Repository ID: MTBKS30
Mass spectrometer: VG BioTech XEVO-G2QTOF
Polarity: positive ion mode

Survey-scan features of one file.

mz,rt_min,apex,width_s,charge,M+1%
110.008,0.73,6.5e2,2,-,-
132.137,1.28,1.4e2,2,-,-
163.043,2.81,5.0e1,2,-,-
163.039,3.08,9.9e2,5,-,-
559.115,3.08,4.7e2,2,2,44
559.108,3.12,1.5e2,2,-,-
916.286,3.80,1.5e2,5,-,-
303.052,3.92,5.4e2,3,-,-
818.290,4.83,2.8e2,2,-,-
527.193,5.05,1.2e2,5,-,-
607.147,5.06,4.2e2,4,1,30
509.187,5.06,1.0e2,5,-,-
491.176,5.06,6.2e1,3,-,-
509.177,5.13,3.3e2,7,-,-
509.198,5.13,1.2e2,3,-,-
493.185,5.27,2.2e2,4,-,-
475.179,5.27,9.7e1,3,-,-
511.196,5.30,5.5e2,3,-,-
546.208,5.52,9.6e1,6,-,-
511.209,5.83,2.4e2,3,-,-
1119.365,5.83,5.8e1,7,-,-
529.207,5.84,1.1e3,6,1,29
1137.363,5.85,9.6e2,6,1,61
483.197,5.85,9.2e2,7,-,-
1138.362,5.85,7.4e2,6,1,44
511.188,5.85,2.7e2,3,-,-
1039.402,5.85,2.2e2,4,-,-
1021.396,5.85,1.6e2,7,-,-
1039.365,5.85,1.4e2,6,-,-
484.193,5.85,1.3e2,4,-,-
485.186,5.85,6.0e1,2,-,-
1024.401,5.85,3.4e1,2,-,-
483.205,5.85,1.1e3,5,1,30
512.199,5.85,1.6e2,4,-,-
493.194,5.85,7.3e1,7,-,-
1040.386,5.86,1.4e2,6,-,-
512.211,5.86,8.3e1,6,-,-
466.181,5.86,6.4e1,5,-,-
1021.368,5.87,2.1e2,6,-,-
1120.327,5.92,3.9e1,6,-,-
493.188,6.61,5.4e2,3,-,-
494.200,6.62,2.1e2,2,-,-
187.075,6.62,4.1e1,2,-,-
149.930,10.94,1.6e2,5,-,-
108.906,10.94,6.8e1,4,-,-
142.125,12.28,7.0e1,4,-,-
141.950,13.09,6.8e1,8,-,-
141.960,13.15,1.4e2,9,-,-
113.964,13.46,4.3e1,5,-,-
